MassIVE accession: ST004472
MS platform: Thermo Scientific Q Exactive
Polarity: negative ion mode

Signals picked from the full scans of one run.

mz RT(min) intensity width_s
112.999 13.35 4.2e4 134
203.023 13.38 2.8e5 70
260.062 13.38 1.2e5 26
398.123 13.38 1.1e5 24
103.957 13.38 1.1e5 77
249.016 13.38 1.0e5 14
148.906 13.38 1.0e5 58
214.039 13.38 9.2e4 23
171.066 13.38 8.0e4 37
202.033 13.38 7.8e4 26
441.193 13.38 5.6e4 10
349.119 13.38 5.3e4 11
212.835 13.40 2.6e5 27
162.068 13.40 1.2e5 10
246.041 13.40 1.2e5 17
285.120 13.40 1.2e5 10
101.024 13.42 2.0e5 155
338.004 13.42 1.2e5 16
123.945 13.42 6.6e4 44
236.879 13.42 5.0e4 54
122.024 13.42 4.7e4 9
125.944 13.42 4.6e4 24
118.091 13.45 4.4e5 17
215.837 13.45 4.2e5 88
214.833 13.45 2.5e5 26
369.993 13.45 6.9e4 24
293.020 13.45 5.6e4 24
130.060 13.45 4.5e4 41
217.836 13.47 2.1e5 91
160.025 13.49 1.4e5 9
74.004 13.49 1.3e5 16
247.990 13.49 1.2e5 43
94.030 13.49 6.0e4 34
252.978 13.49 5.1e4 76
195.088 13.52 3.0e5 7
208.934 13.52 1.9e5 80
342.065 13.52 4.8e4 27
77.015 13.54 2.1e5 16
149.944 13.54 1.9e5 146
75.028 13.54 1.5e5 14
232.979 13.54 1.4e5 77
205.867 13.54 1.3e5 64
250.981 13.54 1.2e5 43
282.057 13.54 8.1e4 27
159.023 13.54 6.5e4 37
116.035 13.54 6.4e4 97
123.946 13.54 6.1e4 37
174.954 13.54 4.8e4 64
199.055 13.54 4.8e4 13
216.036 13.54 4.3e4 14
196.994 13.57 3.9e5 75
154.947 13.57 3.6e5 78
111.020 13.57 2.3e5 102
334.177 13.57 1.8e5 11
141.070 13.57 8.9e4 17
232.924 13.57 8.5e4 56
232.014 13.57 7.1e4 13
156.028 13.57 6.7e4 11
286.102 13.57 5.8e4 7
217.105 13.57 5.6e4 51
147.030 13.57 4.8e4 18
74.044 13.59 1.3e5 11
127.051 13.59 6.1e4 11
272.108 13.64 3.3e5 10
128.035 13.64 1.8e5 13
102.056 13.64 1.6e5 13
242.097 13.64 1.5e5 20
173.986 13.64 1.2e5 20
472.207 13.64 5.2e4 20
245.075 13.66 3.7e5 16
217.976 13.66 1.8e5 20
155.976 13.66 9.3e4 21
122.024 13.66 6.5e4 17
261.040 13.66 5.5e4 16
267.057 13.68 4.1e4 14
462.114 13.71 1.4e5 7
100.933 13.71 1.3e5 17
194.992 13.71 1.2e5 16
105.032 13.71 6.1e4 13
320.047 13.73 3.0e5 41
290.119 13.73 2.5e5 16
203.960 13.73 1.4e5 14
141.960 13.73 6.7e4 13
113.926 13.73 6.5e4 17
227.005 13.73 6.3e4 49
389.126 13.73 5.9e4 18
161.994 13.73 5.4e4 14
197.567 13.73 5.4e4 9
403.064 13.73 4.5e4 13
127.040 13.73 4.4e4 118
127.001 13.73 4.3e4 88
231.060 13.75 4.1e5 13
186.038 13.75 3.6e5 16
189.013 13.75 3.1e5 14
262.024 13.75 1.8e5 16
159.970 13.75 1.7e5 16
202.003 13.75 1.5e5 16
316.116 13.75 1.0e5 6
458.191 13.75 9.3e4 13
156.998 13.75 9.1e4 98
279.000 13.75 8.6e4 40
415.141 13.75 8.5e4 16
144.028 13.75 6.8e4 14
279.997 13.75 6.5e4 27
186.026 13.75 6.1e4 16
247.025 13.75 6.1e4 13
97.931 13.75 5.3e4 18
197.903 13.75 5.3e4 17
321.061 13.75 4.3e4 14
237.953 13.78 4.0e5 18
104.069 13.78 1.8e5 11
104.002 13.78 1.6e5 13
116.889 13.78 1.4e5 10
285.001 13.78 1.3e5 18
194.820 13.78 1.2e5 10
118.932 13.78 1.1e5 28
85.999 13.78 9.9e4 104
355.978 13.78 8.6e4 27
214.048 13.78 6.7e4 6
134.945 13.78 6.3e4 23
307.046 13.78 5.6e4 13
243.953 13.78 4.3e4 10
114.897 13.78 4.3e4 11
174.934 13.78 4.1e4 13
129.056 13.80 4.0e5 304
116.969 13.80 1.7e5 7
194.993 13.80 1.5e5 7
202.029 13.80 1.1e5 73
193.911 13.80 9.0e4 33
159.993 13.80 8.7e4 14
246.047 13.80 7.5e4 10
471.084 13.80 7.4e4 10
356.977 13.80 7.3e4 17
208.020 13.80 6.6e4 14
344.027 13.80 5.7e4 13
284.006 13.80 5.0e4 13
268.041 13.80 4.9e4 14
389.049 13.80 4.3e4 9
314.930 13.83 3.9e5 17
118.927 13.83 3.4e5 28
273.883 13.83 3.3e5 17
202.026 13.83 2.4e5 75
132.923 13.83 1.7e5 28
350.860 13.83 1.5e5 11
234.958 13.83 1.3e5 20
284.919 13.83 9.9e4 18
112.040 13.83 4.8e4 144
96.975 13.83 4.5e4 11
110.036 13.83 4.2e4 48
196.902 13.85 2.9e5 20
223.984 13.85 2.0e5 4
196.904 13.85 2.0e5 20
176.895 13.85 1.1e5 18
100.926 13.85 9.8e4 28
270.889 13.85 7.1e4 18
218.942 13.87 2.5e5 20
88.988 13.87 2.3e5 6
112.937 13.87 6.2e4 13
337.917 13.87 5.3e4 8
115.040 13.90 4.8e5 346
132.900 13.90 3.8e5 25
336.859 13.90 2.0e5 8
156.927 13.90 1.4e5 8
176.933 13.90 1.3e5 7
227.830 13.90 7.3e4 10
98.987 13.90 7.1e4 7
138.890 13.90 6.1e4 25
257.845 13.92 4.0e5 7
330.842 13.92 3.9e5 7
79.957 13.92 3.4e5 7
254.894 13.92 3.4e5 7
314.877 13.92 2.9e5 7
276.842 13.92 2.8e5 7
292.895 13.92 2.5e5 7
254.949 13.92 2.4e5 10
198.881 13.92 2.4e5 7
236.883 13.92 2.4e5 6
175.937 13.92 2.1e5 7
176.917 13.92 2.0e5 7
180.882 13.92 1.8e5 7
274.862 13.92 1.7e5 7
203.869 13.92 1.7e5 61
261.837 13.92 1.5e5 7
178.950 13.92 1.4e5 8
218.905 13.92 1.4e5 8
94.972 13.92 9.1e4 70
314.864 13.92 9.0e4 7
450.791 13.92 8.6e4 7
177.888 13.92 7.9e4 6
232.874 13.92 7.2e4 7
171.910 13.92 7.0e4 7
198.927 13.92 6.8e4 6
412.844 13.92 6.0e4 6
251.867 13.92 5.6e4 7
318.149 13.92 5.4e4 13
434.825 13.92 5.1e4 6
181.878 13.92 5.1e4 6
180.890 13.92 4.9e4 7
332.837 13.92 4.8e4 6
229.009 13.92 4.6e4 138
528.949 13.92 4.1e4 6
143.915 13.94 3.5e5 13
92.975 13.94 2.4e5 99
116.888 13.94 1.9e5 28
178.963 13.94 1.8e5 6
118.942 13.94 1.7e5 10
198.883 13.94 1.4e5 7
134.844 13.94 1.0e5 23
98.924 13.94 9.2e4 7
128.045 13.94 7.5e4 107
176.941 13.94 7.3e4 7
352.824 13.94 6.7e4 7
100.004 13.94 6.5e4 95
203.029 13.94 5.4e4 17
131.071 13.94 5.3e4 123
470.896 13.94 4.5e4 6
492.878 13.94 4.5e4 7
144.915 13.94 4.1e4 11
451.116 13.97 1.8e5 10
317.828 13.97 1.5e5 6
238.891 13.97 8.3e4 10
276.931 13.97 5.7e4 8
270.925 13.99 4.7e5 6
232.883 13.99 3.6e5 6
196.902 13.99 3.5e5 6
273.883 13.99 2.6e5 6
217.854 13.99 2.3e5 4
314.930 13.99 2.3e5 6
116.968 13.99 1.7e5 14
133.014 13.99 1.7e5 14
274.879 13.99 1.6e5 6
312.855 13.99 1.4e5 4
166.014 13.99 1.2e5 34
176.895 13.99 9.7e4 6
310.855 13.99 8.2e4 4
309.856 13.99 7.8e4 8
350.172 13.99 5.9e4 8
75.029 13.99 4.4e4 21
161.913 14.01 3.2e5 14
240.871 14.01 2.7e5 6
237.952 14.01 2.6e5 7
234.872 14.01 1.8e5 6
238.870 14.01 1.8e5 6
237.871 14.01 1.6e5 6
196.904 14.01 1.4e5 7
100.933 14.01 1.1e5 6
239.871 14.01 8.8e4 6
285.001 14.01 8.2e4 6
162.893 14.04 2.1e5 17
156.895 14.04 1.4e5 11
104.002 14.04 9.8e4 9
116.889 14.04 9.1e4 7
164.895 14.04 8.2e4 17
204.904 14.04 5.3e4 17
290.119 14.06 2.2e5 6
194.937 14.06 1.6e5 10
304.134 14.06 1.5e5 7
247.033 14.06 1.4e5 11
219.002 14.06 1.4e5 28
160.892 14.06 1.3e5 14
278.981 14.06 1.2e5 7
159.893 14.06 1.2e5 14
242.052 14.06 8.8e4 7
161.894 14.06 7.2e4 11
134.916 14.06 7.1e4 9
159.023 14.06 6.8e4 17
130.060 14.06 4.8e4 71
140.964 14.06 4.6e4 7
298.114 14.09 3.5e5 6
286.177 14.09 2.1e5 11
204.986 14.09 2.0e5 30
261.049 14.09 1.6e5 11
158.893 14.09 6.7e4 16
232.893 14.09 6.3e4 10
215.033 14.09 6.0e4 7
198.905 14.09 4.4e4 17
275.065 14.09 4.4e4 11
202.903 14.09 4.1e4 17
161.045 14.11 2.5e5 8
99.009 14.11 6.6e4 86
125.024 14.11 5.4e4 10
203.991 14.13 6.4e4 28
277.033 14.13 6.0e4 7
337.054 14.13 5.7e4 8
95.986 14.13 4.7e4 27
292.827 14.13 4.3e4 18
324.133 14.13 4.2e4 8
216.028 14.16 3.7e5 16
132.946 14.16 2.7e5 16
238.859 14.16 1.0e5 20
172.001 14.16 9.4e4 13
160.968 14.16 9.3e4 17
407.089 14.16 8.8e4 16
330.870 14.16 8.1e4 13
272.969 14.16 8.0e4 20
117.056 14.16 7.7e4 146
239.968 14.16 7.4e4 13
336.836 14.16 6.9e4 18
298.861 14.16 4.5e4 14
236.861 14.18 4.5e5 21
314.980 14.18 2.0e5 17
159.939 14.18 1.8e5 11
143.970 14.18 1.3e5 14
588.833 14.18 9.1e4 11
328.890 14.18 7.6e4 13
280.043 14.18 7.5e4 21
412.956 14.18 7.4e4 14
396.838 14.18 6.7e4 13
376.906 14.18 5.6e4 10
298.880 14.18 5.4e4 11
160.001 14.18 5.3e4 23
96.009 14.18 4.6e4 40
494.815 14.18 4.5e4 16
370.946 14.18 4.1e4 14
212.957 14.20 4.3e5 13
450.921 14.20 3.6e5 8
350.869 14.20 2.8e5 11
256.947 14.20 2.8e5 13
451.126 14.20 2.8e5 11
334.838 14.20 2.7e5 14
490.856 14.20 2.4e5 10
394.859 14.20 2.3e5 11
296.882 14.20 2.3e5 14
452.901 14.20 2.2e5 8
354.924 14.20 1.8e5 11
198.897 14.20 1.7e5 14
174.934 14.20 1.6e5 16
506.887 14.20 1.5e5 8
155.065 14.20 1.4e5 10
412.167 14.20 1.3e5 11
410.909 14.20 1.3e5 10
229.093 14.20 1.3e5 13
550.877 14.20 1.2e5 8
492.835 14.20 1.2e5 11
290.934 14.20 1.2e5 16
609.124 14.20 1.2e5 8
432.815 14.20 1.1e5 13
134.943 14.20 9.9e4 13
492.854 14.20 9.9e4 8
388.911 14.20 9.7e4 10
448.846 14.20 8.7e4 11
171.957 14.20 8.1e4 36
159.965 14.20 7.9e4 28
548.898 14.20 7.9e4 6
336.971 14.20 7.5e4 11
472.207 14.20 7.3e4 14
416.145 14.20 7.1e4 11
454.899 14.20 6.8e4 8
335.138 14.20 6.7e4 11
396.857 14.20 6.5e4 10
590.813 14.20 6.4e4 8
549.103 14.20 6.3e4 10
252.039 14.20 6.2e4 23
214.955 14.20 6.2e4 16
214.905 14.20 6.0e4 16
216.994 14.20 5.9e4 21
277.975 14.20 5.9e4 18
139.975 14.20 5.7e4 18
450.122 14.20 5.1e4 7
686.811 14.20 5.1e4 10
160.937 14.20 5.0e4 11
299.989 14.20 4.7e4 11
337.945 14.20 4.5e4 10
336.817 14.20 4.4e4 27
258.945 14.20 4.4e4 13
356.922 14.20 4.4e4 8
530.791 14.20 4.3e4 11
494.834 14.20 4.2e4 8
454.880 14.20 4.1e4 8
192.957 14.23 3.2e5 20
511.146 14.23 3.0e5 10
352.146 14.23 1.5e5 13
118.927 14.23 1.2e5 18
299.002 14.23 8.8e4 17
116.978 14.23 8.7e4 16
434.794 14.23 5.9e4 21
97.977 14.23 5.2e4 16
510.143 14.23 5.2e4 8
278.970 14.23 4.6e4 11
445.045 14.23 4.6e4 8
374.949 14.25 1.5e5 14
458.191 14.25 1.1e5 13
278.968 14.25 6.8e4 21
327.070 14.25 4.2e4 7
96.976 14.27 2.5e5 37
508.218 14.27 5.4e4 10
230.913 14.27 4.6e4 23
116.959 14.30 1.4e5 31
192.018 14.30 6.1e4 21
154.123 14.32 5.2e4 20
145.098 14.32 4.4e4 102
270.935 14.32 4.2e4 23
160.949 14.34 2.6e5 31
86.025 14.37 7.1e4 157
135.895 14.39 1.0e5 20
136.891 14.42 3.0e5 20
114.897 14.42 4.4e4 13
120.012 14.44 9.1e4 23
114.897 14.44 4.9e4 82
117.955 14.44 4.2e4 30
